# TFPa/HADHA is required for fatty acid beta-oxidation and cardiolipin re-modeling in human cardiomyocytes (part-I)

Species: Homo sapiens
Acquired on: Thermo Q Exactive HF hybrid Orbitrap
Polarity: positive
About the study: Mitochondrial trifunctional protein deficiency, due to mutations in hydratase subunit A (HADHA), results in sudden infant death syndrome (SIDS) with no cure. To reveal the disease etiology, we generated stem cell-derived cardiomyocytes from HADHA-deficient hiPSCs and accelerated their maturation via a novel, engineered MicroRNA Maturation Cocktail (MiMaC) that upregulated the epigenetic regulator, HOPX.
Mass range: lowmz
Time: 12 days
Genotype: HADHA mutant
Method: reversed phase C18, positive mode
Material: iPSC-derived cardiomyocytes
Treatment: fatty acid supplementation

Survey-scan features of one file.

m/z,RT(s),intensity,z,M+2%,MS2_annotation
430.3799,309,1.2e7,1,7,
796.5836,309,1.1e7,1,13,C45H83NO8P+
391.2840,309,7.4e6,-,-,
429.3724,309,4.8e6,-,-,
810.6002,310,1.7e8,1,14,C46H84NO8P [M+H]+
279.1589,310,3.4e7,1,-,
742.5382,310,2.3e7,1,12,C41H77NO8P+
130.1590,310,2.0e7,1,-,C8H20N+
774.5432,310,1.1e7,1,18,C45H77NO7P+
772.5843,310,9.8e6,1,11,C43H82NO8P [M+H]+
186.0580,310,5.9e6,1,5,
205.0859,310,5.8e6,1,-,C12H13O3+
832.5823,310,4.0e6,1,-,
818.6053,310,4.0e6,1,-,
768.5898,310,1.3e8,1,12,C44H82NO7P [M+H]+
742.5743,310,2.4e7,1,-,PC O-34:3; C42H80NO7P [M+H]+
149.0233,311,1.8e7,1,-,C8H5O3+
790.5728,311,2.9e6,1,-,
886.6317,313,4.9e6,1,17,
860.6159,313,2.4e7,1,15,
718.5743,313,1.5e7,1,11,C40H80NO7P [M+H]+
932.6218,313,6.3e6,1,18,PI 40:4; C49H87O13P [M+NH4]+
655.5655,313,6.2e6,1,12,
906.6059,313,5.1e6,1,17,
794.6055,313,1.0e8,1,15,C46H84NO7P [M+H]+
629.5501,313,5.7e6,1,9,
787.5943,314,2.9e6,-,-,
766.5380,315,1.3e7,1,-,C43H77NO8P+
731.6062,315,1.9e8,1,11,C41H84N2O6P+
784.5849,315,1.0e8,1,14,
810.6006,316,4.6e8,1,14,C46H84NO8P [M+H]+
202.6525,316,3.0e6,2,-,
724.5281,316,2.7e8,1,12,
744.5897,316,1.4e7,1,11,
202.6464,316,5.0e6,2,-,
840.5746,318,5.9e7,1,15,
734.5699,319,1.9e9,1,11,
183.6389,319,1.9e7,-,-,
792.5533,319,1.5e7,1,15,C45H79NO8P+
183.6442,319,1.3e7,2,-,
183.8896,319,8.6e6,-,-,
183.8948,319,5.7e6,-,-,
184.0733,319,5.2e6,-,-,C5H15NO4P+
768.5526,319,5.8e6,1,18,
605.5500,319,5.3e6,1,-,C39H73O4+
756.5524,319,4.0e6,1,-,
882.6059,319,3.1e6,1,-,PI 36:1; C45H85O13P [M+NH4]+
750.5428,320,1.5e8,1,13,C43H77NO7P+
836.6160,320,7.4e7,1,17,
776.5576,322,4.7e6,1,-,C45H78NO7P [M+H]+
190.3988,323,7.8e6,-,-,
760.6899,323,6.0e6,-,-,
760.5852,325,2.5e9,1,12,C42H82NO8P [M+H]+
190.1427,325,2.6e7,2,-,
190.1482,325,1.7e7,2,-,
190.3933,325,1.2e7,-,-,
700.5284,325,3.4e6,1,-,C39H74NO7P [M+H]+
782.5658,325,4.2e6,1,-,C42H82NNaO8P+
790.5585,326,7.8e7,1,17,
579.5343,326,1.8e7,1,10,C37H71O4+
742.5375,326,2.9e6,1,-,
810.6002,327,4.4e8,1,15,C46H84NO8P [M+H]+
768.5507,327,5.3e7,1,12,
202.6463,327,4.7e6,2,-,
202.6524,327,2.8e6,-,-,
786.6007,328,9.6e8,1,13,C44H85NO8P+
836.6158,328,4.5e7,1,18,
196.6466,328,1.0e7,2,-,
196.6524,328,6.6e6,2,-,
196.8972,328,4.8e6,-,-,
816.5757,328,3.1e6,1,29,PS 38:2; C44H82NO10P [M+H]+
196.9031,328,3.1e6,-,-,
733.6217,330,1.1e7,1,12,C41H85N2O6P [M+H]+
808.5828,330,4.9e6,1,-,
692.5221,330,4.2e6,1,-,
738.5430,330,2.8e6,1,-,
794.5682,330,6.1e7,1,14,C45H81NO8P+
538.5191,330,2.5e7,1,6,Cer 34:1;O2; C34H67NO3 [M+H]+
149.0233,330,1.1e7,-,-,C8H5O3+
520.5085,330,7.8e6,1,11,Cer 34:1;O2; C34H67NO3 [M+H-H2O]+
750.5430,331,2.7e7,1,15,C43H77NO7P+
748.5850,331,5.6e6,1,-,C41H82NO8P [M+H]+
794.6052,333,4.7e7,1,-,PC O-38:5; C46H84NO7P [M+H]+
862.6319,333,9.2e6,1,-,C50H88NO8P [M+H]+
726.5432,333,6.1e6,1,11,
768.5900,333,4.5e6,1,-,
718.5387,334,6.6e7,1,11,PE 34:1; C39H76NO8P [M+H]+
149.0233,335,1.6e7,-,-,C8H5O3+
776.5589,335,8.5e6,1,12,C45H79NO7P+
738.5437,336,4.4e6,1,23,
718.5741,337,1.2e8,1,-,PC O-32:1; C40H80NO7P [M+H]+
820.6212,337,1.5e7,1,-,C48H86NO7P [M+H]+
809.6526,337,5.2e6,1,16,
768.5538,337,3.1e8,1,13,
796.6208,337,4.0e7,1,15,
748.5849,337,1.3e7,1,12,C41H82NO8P [M+H]+
829.6790,337,6.9e6,1,12,
192.1348,337,3.1e6,-,-,
744.5545,338,9.9e7,-,-,
794.5688,338,1.5e7,-,-,C45H81NO8P+
